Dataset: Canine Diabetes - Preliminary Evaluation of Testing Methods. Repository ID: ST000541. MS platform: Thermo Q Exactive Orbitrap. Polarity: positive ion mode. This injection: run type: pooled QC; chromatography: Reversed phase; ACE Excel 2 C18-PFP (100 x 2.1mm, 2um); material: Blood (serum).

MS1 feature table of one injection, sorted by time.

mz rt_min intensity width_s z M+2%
150.0179 2.22 3.5e5 4 - -
381.0097 2.22 3.1e5 4 - -
144.5185 2.22 2.2e5 2 - -
99.9951 2.22 1.7e5 3 - -
294.0040 2.22 1.4e5 1 - -
227.0760 2.23 7.7e5 3 - -
300.0084 2.23 6.1e5 5 - -
297.0109 2.23 4.2e5 4 - -
303.0015 2.23 2.5e5 1 - -
204.5399 2.23 2.1e5 2 - -
211.0377 2.23 1.8e5 2 - -
205.0367 2.23 2.8e5 4 - -
271.0404 2.23 2.3e5 4 - -
153.0031 2.23 1.4e5 4 - -
149.0264 2.23 4.1e5 4 - -
288.0071 2.23 2.3e5 2 - -
270.0477 2.23 1.7e5 4 - -
267.0310 2.23 1.7e5 5 - -
103.0212 2.24 3.3e5 27 - -
102.5119 2.24 1.5e5 3 - -
115.0500 2.24 1.4e5 227 - -
171.5390 2.24 1.1e5 4 - -
283.0334 2.24 3.4e5 5 - -
113.0960 2.24 1.2e5 68 - -
274.1211 2.24 1.1e5 4 - -
244.9533 2.24 1.0e5 2 - -
70.0125 2.25 3.3e5 2 - -
112.5156 2.25 3.1e5 3 - -
185.1532 2.25 1.4e5 32 - -
165.0153 2.25 1.4e5 3 - -
405.0730 2.25 1.6e5 3 - -
193.0104 2.25 5.7e5 7 - -
81.5205 2.25 3.7e5 2 - -
119.0160 2.25 3.2e5 7 - -
250.9885 2.25 1.4e5 3 - -
122.5290 2.25 1.3e5 3 - -
185.0216 2.26 3.8e5 8 - -
202.9847 2.26 2.5e5 4 - -
220.9760 2.26 2.1e5 3 - -
111.0211 2.26 7.7e5 3 - -
108.0165 2.26 2.5e5 3 - -
84.0807 2.26 2.4e5 4 - -
226.0007 2.26 1.8e5 3 - -
221.9636 2.26 1.6e5 3 - -
118.5056 2.26 1.6e5 3 - -
99.5133 2.26 1.1e5 1 - -
131.0324 2.27 1.6e5 3 - -
212.9429 2.27 1.1e5 4 - -
177.0137 2.27 1.2e5 2 - -
104.1070 2.31 2.0e5 15 - -
142.9617 2.39 1.3e5 8 - -
186.9804 2.40 2.3e5 226 - -
113.0232 2.46 1.8e5 212 - -
135.9452 2.47 2.3e5 207 - -
95.1529 2.47 1.5e5 3 - -
120.0766 2.47 1.3e5 202 - -
143.1619 2.47 1.2e5 2 - -
164.1462 2.47 1.2e5 4 - -
140.1518 2.47 2.6e5 3 - -
129.9788 2.47 1.0e5 276 - -
142.9616 2.48 1.2e5 16 - -
106.9918 2.48 2.4e5 204 - -
144.9918 2.48 1.7e5 221 - -
82.0263 2.48 1.5e5 196 - -
87.0263 2.48 1.9e5 15 - -
97.0283 2.48 1.8e5 186 - -
134.9866 2.49 2.6e5 204 - -
130.0497 2.49 1.1e5 210 - -
163.9399 2.49 1.0e5 202 - -
88.0392 2.49 1.0e5 215 - -
139.9631 2.49 3.7e5 218 - -
79.5195 2.50 1.8e5 218 - -
143.9585 2.50 1.8e5 202 - -
110.0086 2.50 1.7e5 221 - -
223.9877 2.50 1.3e5 240 - -
146.9371 2.50 1.2e5 202 - -
160.1034 2.50 2.9e5 4 - -
139.1187 2.50 2.3e5 4 - -
90.1099 2.50 1.0e5 4 - -
154.0831 2.50 1.1e5 4 - -
184.9850 2.51 5.3e5 232 - -
162.0070 2.51 2.5e5 203 - -
127.1115 2.51 1.1e5 175 - -
126.9896 2.51 1.5e5 276 - -
100.9315 2.51 1.0e5 212 - -
140.1260 2.52 2.6e5 4 - -
157.9735 2.58 2.3e5 217 - -
81.0141 2.61 1.0e5 206 - -
393.0460 2.72 2.7e5 12 1 -
142.9619 2.73 1.0e5 7 - -
215.0156 2.74 3.6e5 15 1 -
154.5177 2.75 1.2e5 13 - -
210.0602 2.76 7.2e5 15 - -
175.0233 2.76 1.9e5 15 - -
193.0339 2.76 1.5e5 15 - -
129.0180 2.77 4.4e5 16 - -
142.9616 2.77 1.1e5 6 - -
147.0286 2.78 2.8e5 15 - -
157.0205 2.78 1.2e5 15 - -
145.5125 2.82 4.0e5 15 - -
139.0501 2.82 1.8e5 4 - -
142.9617 3.04 1.2e5 37 - -
160.9721 3.13 1.1e5 212 - -
123.0439 3.32 2.3e5 197 - -
111.0390 3.32 1.6e5 7 - -
129.0639 3.34 1.4e5 4 - -
165.0543 3.34 6.6e5 5 1 -
210.0826 3.34 2.2e5 4 - -
136.0755 3.34 4.6e5 5 1 -
272.0528 3.34 1.1e5 5 - -
142.0955 3.35 6.9e5 5 - -
187.0974 3.35 2.5e5 5 - -
204.0626 3.35 1.4e5 4 - -
190.1049 3.36 1.0e5 5 - -
129.0540 3.43 1.3e5 1 - -
129.0542 3.48 1.3e5 4 - -
149.9401 3.49 1.2e5 212 - -
142.9619 3.50 1.0e5 20 - -
129.0540 3.52 1.3e5 1 - -
129.0542 3.65 1.4e5 9 - -
129.0542 3.69 1.4e5 6 - -
200.9718 3.70 1.4e5 203 - -
166.0471 3.78 2.3e5 5 - -
129.0542 3.83 1.3e5 8 - -
88.5248 3.93 1.4e5 214 - -
142.9618 3.96 1.0e5 35 - -
129.0542 3.99 1.3e5 7 - -
93.0153 4.00 1.3e5 139 - -
129.0540 4.04 1.3e5 3 - -
129.0541 4.08 1.3e5 5 - -
86.9927 4.18 1.0e5 203 - -
151.0961 4.20 1.4e5 6 - -
129.0542 4.21 1.2e5 6 - -
173.0780 4.21 3.9e5 6 1 -
216.0659 4.23 1.1e5 6 - -
129.0540 4.24 1.2e5 3 - -
129.0538 4.29 1.2e5 3 - -
176.9802 4.29 1.4e5 206 - -
141.9775 4.32 1.1e5 237 - -
129.0542 4.32 1.3e5 4 - -
138.9857 4.33 9.9e4 239 - -
161.9688 4.36 2.0e5 210 - -
129.0542 4.38 1.2e5 3 - -
142.9617 4.40 1.2e5 8 - -
129.0537 4.43 1.2e5 3 - -
129.0540 4.46 1.4e5 3 - -
190.0019 4.48 1.2e5 208 - -
144.9998 4.49 1.0e5 225 - -
129.0539 4.51 1.2e5 3 - -
142.9618 4.53 1.0e5 11 - -
129.0539 4.55 1.1e5 2 - -
129.0539 4.57 1.1e5 2 - -
129.0541 4.60 1.1e5 2 - -
129.0540 4.62 1.2e5 3 - -
129.0536 4.69 1.3e5 6 - -
126.9979 4.69 4.5e5 204 - -
129.0540 4.76 1.1e5 5 - -
164.9703 4.78 1.0e5 201 - -
129.0540 4.78 1.3e5 3 - -
129.0535 4.82 1.1e5 2 - -
129.0541 4.85 1.2e5 2 - -
144.9608 4.86 1.7e5 202 - -
129.0534 4.87 1.2e5 4 - -
97.0076 4.91 1.8e5 201 - -
129.0537 4.92 1.1e5 5 - -
129.0535 4.98 1.1e5 7 - -
116.9660 5.01 6.5e5 202 - -
153.9555 5.01 1.3e5 203 - -
142.9619 5.01 1.0e5 29 - -
125.0024 5.06 2.8e5 202 - -
129.0537 5.06 1.2e5 11 - -
83.0216 5.07 4.7e5 206 - -
99.0032 5.07 3.6e5 205 - -
105.0032 5.07 3.1e5 201 - -
129.0541 5.09 1.2e5 7 - -
129.0531 5.21 1.1e5 6 - -
152.9971 5.26 2.5e5 202 - -
132.9979 5.26 1.1e5 201 - -
121.0718 5.28 1.7e5 211 - -
166.9860 5.28 3.4e5 176 - -
98.9841 5.29 4.0e5 323 - -
129.0542 5.30 1.1e5 5 - -
129.0527 5.32 1.1e5 10 - -
138.9912 5.34 1.0e5 171 - -
164.9477 5.35 2.3e5 201 - -
187.9637 5.39 1.1e5 207 - -
129.0544 5.52 1.2e5 16 - -
126.0271 5.57 1.1e5 159 - -
128.0190 5.62 5.0e5 215 - -
187.9864 5.63 1.1e5 219 - -
142.9619 5.69 1.0e5 35 - -
82.0222 5.79 1.0e5 10 - -
137.9867 5.79 1.1e5 276 - -
122.0191 5.80 5.5e5 244 - -
120.0235 5.80 3.9e5 254 - -
129.0525 5.80 1.3e5 53 - -
167.9767 5.83 1.4e5 246 - -
195.9678 5.84 1.2e5 60 - -
148.0182 5.85 2.0e5 259 - -
130.0078 5.85 3.0e5 81 - -
